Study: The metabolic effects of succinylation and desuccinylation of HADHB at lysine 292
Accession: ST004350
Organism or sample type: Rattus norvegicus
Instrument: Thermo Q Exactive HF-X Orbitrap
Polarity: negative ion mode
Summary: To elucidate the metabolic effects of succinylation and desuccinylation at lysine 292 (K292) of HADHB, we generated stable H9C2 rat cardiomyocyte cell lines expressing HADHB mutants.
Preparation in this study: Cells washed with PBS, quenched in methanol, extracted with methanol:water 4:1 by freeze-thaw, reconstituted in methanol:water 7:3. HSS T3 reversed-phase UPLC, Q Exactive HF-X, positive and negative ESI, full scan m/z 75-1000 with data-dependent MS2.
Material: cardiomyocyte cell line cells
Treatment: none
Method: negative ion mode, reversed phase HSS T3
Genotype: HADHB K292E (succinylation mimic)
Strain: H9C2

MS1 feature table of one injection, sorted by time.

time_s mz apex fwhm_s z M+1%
345 226.1804 6.1e5 15 - -
346 776.5740 7.2e5 7 - -
346 842.5935 7.1e5 20 - -
346 765.5529 6.4e5 7 - -
346 262.1570 6.1e5 8 - -
346 804.5842 6.0e5 5 - -
346 94.9893 4.8e5 11 - -
346 554.3472 4.6e5 19 - -
347 153.1276 5.7e6 4 - -
347 227.1280 2.9e6 9 - -
347 301.1202 1.9e6 23 - -
347 179.1071 1.6e6 4 - -
347 281.0845 9.5e5 6 - -
347 175.0756 6.5e5 3 - -
347 365.2665 5.5e5 14 - -
347 157.0130 5.4e5 11 - -
347 558.3338 4.4e5 13 - -
347 438.2975 4.3e5 21 - -
347 329.2326 2.6e6 12 1 25
347 189.1126 2.4e6 4 - -
347 183.1383 6.8e5 9 - -
347 209.1071 4.4e5 6 - -
348 163.0392 2.0e6 4 - -
348 634.2851 1.4e6 11 - -
348 195.0651 9.8e5 5 - -
348 508.3418 7.5e5 23 - -
348 868.5969 5.7e5 8 - -
348 115.9196 5.3e5 29 - -
348 510.2914 5.0e5 14 - -
348 302.5330 4.5e5 21 - -
348 277.1071 4.2e5 4 - -
349 376.1765 1.3e6 4 - -
349 478.2937 1.0e6 26 - -
349 297.2423 7.8e5 56 - -
349 352.0750 5.2e5 11 - -
349 805.5774 4.6e5 9 - -
350 258.1525 2.0e6 9 - -
350 165.0910 9.3e5 4 - -
350 331.2490 8.0e5 6 - -
350 738.5365 8.0e5 18 - -
350 778.5642 6.5e5 17 - -
350 621.3006 6.1e5 20 - -
350 516.2710 5.7e5 3 - -
350 866.5942 5.6e5 14 - -
350 103.0025 4.5e5 5 - -
350 309.2789 4.4e5 11 - -
350 285.2704 6.1e5 26 - -
350 726.5432 4.3e5 5 - -
351 241.1440 5.3e6 7 - -
351 207.1020 3.2e6 5 - -
351 197.1538 2.4e6 6 - -
351 195.1382 2.0e6 7 - -
351 250.1565 1.7e6 4 - -
352 816.5761 2.0e6 22 1 39
352 255.1595 1.7e6 6 - -
352 366.2408 1.6e6 5 - -
352 496.2689 1.1e6 17 - -
353 276.1592 3.6e6 5 - -
353 155.0009 2.2e6 82 - -
353 326.1095 1.8e6 23 - -
353 840.5760 1.6e6 9 - -
353 225.1107 1.6e6 5 - -
353 751.5474 1.5e6 9 - -
353 162.0137 1.0e6 5 - -
353 179.0341 1.0e6 8 - -
354 217.0866 3.7e6 4 - -
354 165.0398 3.4e6 5 - -
354 149.0088 3.0e6 5 - -
354 763.5913 3.0e6 20 - -
354 263.1305 2.8e6 15 - -
354 227.0213 2.6e6 3 - -
354 321.0612 2.4e6 4 - -
354 737.5367 1.8e6 20 - -
354 94.9795 1.6e6 6 - -
354 687.5472 1.6e6 11 - -
354 766.5314 1.1e6 16 - -
354 141.0092 9.6e5 5 - -
354 141.0910 3.2e6 7 - -
354 225.0055 1.7e6 5 - -
354 716.5252 1.3e6 6 - -
354 269.2485 1.2e6 83 - -
354 104.0342 1.1e6 20 - -
354 788.5356 8.8e5 7 - -
355 582.3750 4.2e6 15 - -
355 225.1487 1.5e6 16 - -
355 129.0374 1.2e6 14 - -
356 219.1022 4.2e6 5 - -
356 790.5572 3.7e6 19 1 46
356 792.5721 2.1e6 18 - -
356 746.5082 2.0e6 11 - -
356 845.6087 1.5e6 20 - -
356 88.0030 1.1e6 62 - -
357 229.0860 2.4e6 4 - -
357 742.5386 1.2e6 23 - -
358 311.1855 5.3e6 4 - -
358 203.1072 3.3e6 3 - -
358 187.1329 2.0e6 8 - -
358 269.2112 1.5e6 29 - -
358 437.2648 1.0e6 5 - -
358 151.0252 9.6e5 8 - -
359 91.5165 5.4e6 4 - -
359 102.8293 5.3e6 6 - -
359 91.7360 4.5e6 3 - -
359 205.9016 4.2e6 4 - -
359 91.6280 4.0e6 3 - -
359 529.2418 3.6e6 5 - -
359 223.1331 3.4e6 7 - -
359 820.5976 3.4e6 4 - -
359 103.0760 3.3e6 5 - -
359 206.1525 3.0e6 3 - -
359 103.0799 1.9e6 7 - -
359 407.2797 3.8e6 6 - -
359 191.0186 2.1e6 10 - -
360 392.1195 1.4e6 11 - -
361 133.0648 5.4e6 4 - -
361 469.2619 3.8e6 7 - -
361 229.1801 1.8e6 5 - -
361 507.2914 1.8e6 7 - -
361 415.3198 1.5e6 5 - -
361 570.2774 1.4e6 7 - -
361 426.0229 1.4e6 7 - -
361 350.1086 1.4e6 9 - -
361 195.8101 1.1e6 20 - -
362 571.2875 1.9e6 15 - -
362 377.2008 1.3e6 8 - -
362 229.2139 1.3e6 19 - -
362 171.0655 9.6e5 49 - -
363 179.0547 3.4e6 326 - -
363 265.1651 2.9e6 3 - -
363 377.0125 2.4e6 11 - -
363 283.1106 1.6e6 5 - -
363 229.1438 2.6e6 7 - -
363 255.1599 1.6e6 8 - -
363 320.0717 1.4e6 4 - -
363 283.2826 1.1e6 4 - -
363 89.0266 1.1e6 10 - -
364 549.1025 2.0e6 4 - -
364 265.1442 2.0e6 7 - -
364 155.0009 1.6e6 26 - -
364 276.1590 1.3e6 5 - -
364 85.0283 7.7e5 19 - -
365 155.8644 2.4e6 53 - -
365 621.3006 1.5e6 25 - -
365 193.0858 1.3e6 11 - -
365 142.0498 1.0e6 32 - -
365 260.1005 9.7e5 5 - -
365 127.0389 7.7e5 18 - -
365 171.0267 7.3e5 20 - -
365 119.0379 5.6e5 5 - -
365 481.1635 2.0e6 5 - -
365 203.1279 1.5e6 4 - -
365 207.1022 1.2e6 5 - -
365 787.5975 6.4e5 14 - -
366 309.1704 2.9e6 9 - -
366 269.1207 2.3e6 5 - -
366 505.2066 1.9e6 6 - -
366 194.1181 1.8e6 5 - -
366 445.1861 1.6e6 5 - -
366 687.5478 1.5e6 7 - -
366 234.9757 1.3e6 17 - -
366 155.0704 1.1e6 6 - -
366 485.6815 7.5e5 12 - -
367 172.1416 6.6e5 5 - -
368 239.0759 2.4e6 38 - -
368 179.1070 7.6e5 12 - -
368 129.0909 7.2e5 17 - -
368 185.1539 7.1e5 17 - -
368 157.0500 6.7e5 12 - -
368 236.9705 5.8e5 6 - -
368 417.3205 4.8e5 5 - -
369 221.1535 3.7e6 5 1 20
369 220.1465 2.8e6 5 - -
369 329.1527 1.9e6 3 - -
369 747.5151 1.8e6 9 - -
369 180.0659 1.3e6 8 - -
369 242.1756 1.1e6 20 - -
369 447.1317 9.2e5 7 - -
369 235.1338 8.8e5 15 - -
369 137.0346 8.2e5 14 - -
369 764.6101 7.0e5 7 - -
369 279.1241 6.2e5 3 - -
369 122.0316 5.8e5 14 - -
369 546.2818 1.7e6 25 - -
369 309.2071 9.0e5 8 - -
369 277.0332 8.6e5 12 - -
369 527.2999 7.1e5 11 - -
369 152.0012 6.8e5 5 - -
369 144.0653 6.7e5 8 - -
369 436.2835 6.6e5 7 - -
370 225.0508 1.2e6 11 - -
370 516.2710 9.0e5 15 - -
370 131.0702 7.9e5 17 - -
370 771.5111 6.8e5 10 - -
370 542.2876 5.6e5 7 - -
370 190.9478 4.7e5 8 - -
371 323.1489 1.3e6 5 - -
371 467.1672 9.3e5 6 - -
371 832.6009 8.7e5 5 - -
371 147.0286 7.8e5 11 - -
371 572.2930 7.4e5 15 - -
